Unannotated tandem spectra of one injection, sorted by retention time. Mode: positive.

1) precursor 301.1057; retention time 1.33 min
strong (>30%): 301.105
medium (5-30%): 255.097
weak (<5%): 299.089 256.101 189.057 257.111 259.055 253.081 283.097 229.137 273.107 70.032 146.045 213.045

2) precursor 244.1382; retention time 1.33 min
strong (>30%): 84.998 144.057
medium (5-30%): 146.037 83.019 188.049 185.062 84.050 118.036 101.032 155.028 86.001 143.050
weak (<5%): 170.034 84.011

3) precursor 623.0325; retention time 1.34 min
strong (>30%): 623.032 540.003 477.985
medium (5-30%): 558.017 393.962 475.987 455.981 413.969 415.965 331.943 541.008 351.950 289.930
weak (<5%): 478.973

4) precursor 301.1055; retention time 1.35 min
strong (>30%): 301.105
medium (5-30%): 255.097
weak (<5%): 256.100 189.055 273.109 299.089 257.113 283.093 259.055 70.032 215.064

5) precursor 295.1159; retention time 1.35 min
strong (>30%): 120.054
medium (5-30%): 186.070 84.014 166.063 136.050 103.025 121.058 232.080 107.020 131.023
weak (<5%): 189.052

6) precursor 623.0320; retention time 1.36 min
strong (>30%): 623.031 540.003
medium (5-30%): 558.014 477.983 475.988 393.963 455.981 415.964 413.970 541.007 331.942
weak (<5%): 351.951 289.929 457.978

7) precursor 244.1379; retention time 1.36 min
strong (>30%): 84.997
medium (5-30%): 144.057 146.035 155.031 185.060 83.019 156.056 118.040 170.039 188.049 110.044 101.031 142.042 129.078

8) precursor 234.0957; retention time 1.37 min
strong (>30%): 188.086 103.025 146.036 170.075
medium (5-30%): 128.023 107.021 131.023 79.023 120.054 234.095 189.089
weak (<5%): 105.040 155.050 104.028

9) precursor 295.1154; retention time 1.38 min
strong (>30%): 120.054
medium (5-30%): 136.050 186.070 121.058 166.064 84.014 103.025 131.023 189.053
weak (<5%): 232.079 107.019

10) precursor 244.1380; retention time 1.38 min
strong (>30%): 84.998
medium (5-30%): 146.035 83.019 118.037 144.058 185.060 188.051 156.057 155.030 86.000 170.039 101.032 144.076

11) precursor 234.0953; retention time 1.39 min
strong (>30%): 188.086 103.026 146.037 128.024 170.074
medium (5-30%): 107.021 131.023 189.091 120.054 79.023 234.095 105.041 151.100
weak (<5%): 74.027

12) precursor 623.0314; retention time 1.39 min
strong (>30%): 623.031 540.003
medium (5-30%): 477.985 558.013 455.982 475.990 393.961 413.968 331.942 415.965 351.949 457.980 541.003
weak (<5%): 289.929

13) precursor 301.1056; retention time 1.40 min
strong (>30%): 301.106
medium (5-30%): 255.097
weak (<5%): 256.100 273.110 257.112 164.071 213.047 70.033

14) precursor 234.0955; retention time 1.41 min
strong (>30%): 188.086 103.025 146.036 170.074 128.023
medium (5-30%): 131.024 107.022 79.023 120.054 234.097 189.090 105.041 74.028 118.039

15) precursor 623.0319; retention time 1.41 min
strong (>30%): 623.031 540.003 477.985
medium (5-30%): 558.017 393.963 475.988 455.983 415.967 413.971 331.944 541.007 289.930 351.949
weak (<5%): 457.980

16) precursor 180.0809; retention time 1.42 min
strong (>30%): 120.054 103.026
medium (5-30%): 91.024 121.040 77.008
weak (<5%): 93.041

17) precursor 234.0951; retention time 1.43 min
strong (>30%): 188.087 103.026 146.036 170.076 128.024
medium (5-30%): 131.024 107.022 120.054 105.043 234.096 189.090 147.039 79.024 121.037

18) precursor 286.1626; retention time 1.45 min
strong (>30%): 127.060 199.067 70.032 229.137 152.033
medium (5-30%): 156.055 155.058 105.042 134.035 200.074 129.078 110.044 87.014 143.098

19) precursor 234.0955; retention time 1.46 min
strong (>30%): 188.086 103.026 146.036 128.024
medium (5-30%): 170.074 107.021 79.023 131.023 189.091 105.042 104.029 234.095 120.055 171.078

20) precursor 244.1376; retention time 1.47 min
strong (>30%): 84.998
medium (5-30%): 185.060 156.057 83.018 146.035 118.038 144.055 101.031 188.053
weak (<5%): 84.049 130.040 170.037

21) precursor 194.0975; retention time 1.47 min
strong (>30%): 105.042
medium (5-30%): 103.025 79.023 105.017 77.007

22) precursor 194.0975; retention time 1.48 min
strong (>30%): 105.042
medium (5-30%): 103.026 106.045 79.022 77.007
weak (<5%): 95.020

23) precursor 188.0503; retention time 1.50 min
strong (>30%): 170.039 115.027 142.041 118.038 146.035
medium (5-30%): 143.048 128.024 140.023 116.026 103.028 117.031 91.024 119.045 130.042

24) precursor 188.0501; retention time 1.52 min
strong (>30%): 115.027 142.040 170.038
medium (5-30%): 143.048 118.038 116.023 140.025 146.036 128.024 130.038 171.042 91.023 105.041 103.026

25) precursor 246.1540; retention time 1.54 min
strong (>30%): 84.997
medium (5-30%): 86.066 156.057 130.039 144.077 129.045 187.074 162.031 144.056 84.050 246.153 170.038
weak (<5%): 87.069 188.052

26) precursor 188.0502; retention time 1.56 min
strong (>30%): 115.027 170.038 142.041
medium (5-30%): 118.037 143.047 140.023 116.030 117.035 146.035 128.023 144.057 171.041 91.023 103.025

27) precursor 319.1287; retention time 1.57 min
strong (>30%): 188.050 146.036 130.040 170.038
medium (5-30%): 159.070 144.056 243.060 189.053 169.053 239.066 215.064 260.087 171.070 86.065

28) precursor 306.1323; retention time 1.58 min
strong (>30%): 188.050 146.037
medium (5-30%): 144.057 130.040 170.039 205.078 132.057 189.055 159.069
weak (<5%): 147.039 105.040

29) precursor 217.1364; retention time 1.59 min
strong (>30%): 144.057
medium (5-30%): 84.013 200.109 130.024 143.048 145.059 88.082

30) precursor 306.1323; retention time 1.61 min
strong (>30%): 188.050 146.037
medium (5-30%): 144.057 130.039 159.068 170.038 205.078 189.053 118.038 132.054 147.038 74.028
weak (<5%): 105.041 120.053

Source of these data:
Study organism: Several mushrooms species
Instrument: impact HD
Study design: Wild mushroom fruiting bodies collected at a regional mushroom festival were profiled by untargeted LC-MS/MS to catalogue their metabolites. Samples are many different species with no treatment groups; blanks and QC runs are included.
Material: mushroom fruiting body tissue
Setting: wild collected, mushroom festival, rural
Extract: methanol
Data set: Mount Pisgah Mushrooms 2019 Samples
